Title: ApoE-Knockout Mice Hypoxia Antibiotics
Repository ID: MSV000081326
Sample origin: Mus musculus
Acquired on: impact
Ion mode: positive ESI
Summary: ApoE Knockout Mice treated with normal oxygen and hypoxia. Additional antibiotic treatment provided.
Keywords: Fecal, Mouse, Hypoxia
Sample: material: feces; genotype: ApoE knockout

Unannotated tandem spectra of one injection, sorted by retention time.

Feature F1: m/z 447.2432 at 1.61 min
86.0959 = 14
96.0836 = 18
97.0719 = 10
106.0520 = 18
127.0314 = 10
130.0829 = 15
136.0766 = 19
158.0954 = 13
171.1482 = 10
180.1436 = 10
181.0628 = 14
183.1084 = 18
185.0515 = 10
187.1126 = 17
189.1046 = 11
191.0621 = 9
197.1301 = 24
198.1247 = 12
201.1238 = 100
202.1031 = 12
202.1242 = 13
215.1418 = 22
219.1345 = 19
229.1176 = 58
230.0781 = 24
230.1070 = 12
235.1148 = 12
238.0829 = 10
238.1172 = 10
239.1020 = 10
254.1484 = 13
258.1432 = 11
260.1068 = 9
278.7684 = 11
351.1723 = 11
368.1925 = 11

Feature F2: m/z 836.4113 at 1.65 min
86.0987 = 9
126.0574 = 12
129.1011 = 8
135.0661 = 8
138.0577 = 6
147.1121 = 7
185.0888 = 11
186.0751 = 14
204.0839 = 8
211.1438 = 9
213.0881 = 21
217.1099 = 7
218.0930 = 14
230.0882 = 9
233.1564 = 9
244.1310 = 11
251.1073 = 7
261.1575 = 7
308.1335 = 7
313.1450 = 6
323.1473 = 6
326.1705 = 40
327.1780 = 11
348.1861 = 27
489.2292 = 11
494.2333 = 11
511.2495 = 22
512.2659 = 9
576.2739 = 18
624.3440 = 7
721.3859 = 24
722.3912 = 10
818.3997 = 11
819.3774 = 6
834.4171 = 7
836.4105 = 100

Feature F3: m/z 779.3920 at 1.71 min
120.0782 = 12
128.0762 = 8
136.0837 = 8
147.1120 = 12
162.0565 = 7
184.1082 = 11
186.0783 = 11
187.1087 = 10
198.1132 = 7
208.0593 = 9
211.1186 = 9
215.1391 = 8
226.1184 = 10
243.1397 = 10
249.1259 = 18
259.0890 = 13
261.1547 = 46
262.1611 = 10
277.1203 = 72
278.1219 = 16
346.0785 = 8
354.1648 = 8
358.1555 = 11
374.2387 = 21
376.1486 = 8
378.1373 = 8
403.1734 = 9
406.1615 = 55
407.1671 = 14
492.2466 = 8
494.2177 = 8
503.2776 = 19
504.2890 = 8
634.2788 = 8
777.3679 = 8
779.3926 = 100

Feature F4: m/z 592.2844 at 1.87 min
102.0562 = 5
119.0509 = 6
120.0813 = 40
126.0556 = 10
129.1014 = 9
136.0759 = 100
137.0785 = 7
144.0669 = 5
147.1142 = 12
171.0775 = 11
181.0615 = 6
187.0716 = 7
189.0869 = 15
199.0710 = 9
215.1040 = 6
217.0837 = 8
219.1493 = 11
223.1087 = 11
226.1545 = 11
244.1663 = 64
245.1703 = 11
247.1437 = 5
283.1439 = 18
286.1421 = 7
303.1681 = 5
310.1766 = 4
311.1387 = 5
315.1286 = 5
354.2119 = 7
355.1986 = 8
362.1413 = 7
362.1698 = 13
363.1751 = 4
443.2578 = 6
558.2899 = 14
559.2916 = 6

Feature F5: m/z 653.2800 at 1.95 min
120.0798 = 9
136.0775 = 8
146.0622 = 6
147.1106 = 8
156.0754 = 8
159.0903 = 6
164.0701 = 35
165.0751 = 6
166.0871 = 13
192.1000 = 6
215.1366 = 8
217.1323 = 9
223.1098 = 6
230.1152 = 6
233.1666 = 6
253.1238 = 7
263.1429 = 7
287.1398 = 15
311.1399 = 74
312.1440 = 26
313.1229 = 8
313.1541 = 13
337.1186 = 38
338.1284 = 22
339.1327 = 18
340.1364 = 7
357.1480 = 7
452.2177 = 100
453.2197 = 37
454.2205 = 6
478.1938 = 10
479.1969 = 7
494.1914 = 6
496.2051 = 7
635.2734 = 10
636.2732 = 8

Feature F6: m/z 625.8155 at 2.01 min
120.0808 = 12
129.1026 = 6
130.0642 = 3
136.0762 = 12
146.0598 = 11
169.1372 = 4
185.1294 = 4
187.1104 = 6
187.1445 = 47
188.0712 = 8
188.1468 = 6
197.1281 = 4
205.0971 = 4
213.1602 = 3
215.1402 = 6
217.1363 = 7
226.1235 = 3
235.1101 = 5
244.1261 = 4
245.1297 = 8
246.1449 = 5
273.1243 = 12
301.1199 = 4
360.1510 = 3
393.9724 = 3
413.9886 = 3
415.9706 = 4
477.9914 = 4
478.9931 = 4
490.2597 = 3
540.0087 = 10
541.0087 = 11
559.0183 = 5
622.0252 = 29
623.0311 = 100
624.0334 = 23

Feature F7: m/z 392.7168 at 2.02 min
84.0448 = 4
84.0812 = 4
86.0965 = 4
93.0709 = 5
103.0537 = 9
120.0809 = 100
121.0862 = 9
129.0743 = 3
129.1024 = 6
130.0873 = 8
131.0850 = 4
137.1282 = 3
140.0718 = 6
143.1186 = 3
146.0611 = 3
147.1133 = 13
158.0804 = 5
170.0625 = 5
175.0928 = 3
183.0672 = 3
185.0924 = 5
186.0934 = 3
187.1440 = 21
188.0729 = 3
195.0778 = 4
201.1243 = 3
203.1013 = 3
213.0874 = 6
215.1393 = 7
229.1233 = 3
231.1445 = 3
249.1233 = 8
258.1507 = 3
294.1261 = 3
294.1850 = 12
326.1707 = 3

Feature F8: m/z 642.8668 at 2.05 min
86.0967 = 26
110.0695 = 34
120.0806 = 39
136.0780 = 60
173.1296 = 27
181.0976 = 36
183.1494 = 34
185.0930 = 29
185.1286 = 45
187.1436 = 39
195.0756 = 50
201.1236 = 38
212.1034 = 81
213.1043 = 26
216.0989 = 35
227.1759 = 29
228.1374 = 32
234.1238 = 61
242.1489 = 53
254.1152 = 34
255.1447 = 46
262.1228 = 27
272.1683 = 37
278.1125 = 40
279.0961 = 30
294.1814 = 30
295.1371 = 100
296.1295 = 28
300.1539 = 30
312.1923 = 55
313.1518 = 47
313.1927 = 27
348.7190 = 32
430.2311 = 42
475.2600 = 29
486.3008 = 28

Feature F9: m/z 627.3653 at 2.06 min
86.0984 = 24
120.0820 = 46
136.0780 = 50
137.0801 = 17
142.1227 = 18
143.1183 = 19
146.0587 = 16
156.0735 = 18
159.0908 = 26
169.1322 = 35
172.1160 = 18
173.0938 = 17
187.1435 = 62
188.0697 = 18
197.1296 = 21
201.1226 = 19
212.1031 = 24
213.1590 = 20
215.1401 = 43
217.1367 = 100
226.1202 = 44
243.1447 = 24
245.1324 = 36
273.1240 = 19
286.1754 = 37
297.1943 = 26
301.1858 = 27
311.1731 = 17
325.1877 = 28
328.1719 = 19
346.1793 = 19
439.2650 = 41
440.2652 = 26
611.3496 = 40
612.3602 = 18
624.0355 = 54

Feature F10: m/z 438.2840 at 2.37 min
84.0778 = 20
117.0350 = 16
117.0708 = 17
119.0840 = 22
121.1023 = 21
123.0449 = 100
130.0650 = 14
131.0818 = 16
144.0993 = 21
145.0296 = 21
145.0987 = 28
147.0813 = 18
152.0827 = 20
156.0932 = 17
159.1160 = 19
161.1318 = 20
163.0394 = 20
163.0759 = 24
171.1188 = 19
175.1223 = 15
177.0543 = 53
178.0556 = 17
183.1159 = 18
188.0613 = 17
197.1315 = 21
249.1854 = 22
277.1802 = 65
278.1820 = 28
306.1298 = 17
308.0644 = 17
325.1137 = 17
343.1908 = 19
351.2294 = 16
390.3135 = 22
436.3122 = 24
438.2831 = 69

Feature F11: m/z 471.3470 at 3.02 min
93.0723 = 17
104.1081 = 20
107.0853 = 34
109.1015 = 25
119.0862 = 21
121.1008 = 26
131.0855 = 18
133.1003 = 22
135.1166 = 28
145.1036 = 33
147.1167 = 40
149.0959 = 39
149.1324 = 35
159.1176 = 34
161.1329 = 52
163.1518 = 17
171.1195 = 19
173.1347 = 46
175.1484 = 26
177.1306 = 23
184.0732 = 100
185.0777 = 21
185.1319 = 22
187.1471 = 36
189.1634 = 31
199.1478 = 23
201.1646 = 32
203.1801 = 20
205.1586 = 21
213.1655 = 20
217.1623 = 15
219.1793 = 23
231.1393 = 17
233.1521 = 18
453.3332 = 15
468.3098 = 18

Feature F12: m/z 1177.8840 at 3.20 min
339.2684 = 4
357.2800 = 100
358.2827 = 20
359.2845 = 2
375.2895 = 13
376.2924 = 3
785.5899 = 8
786.5935 = 4
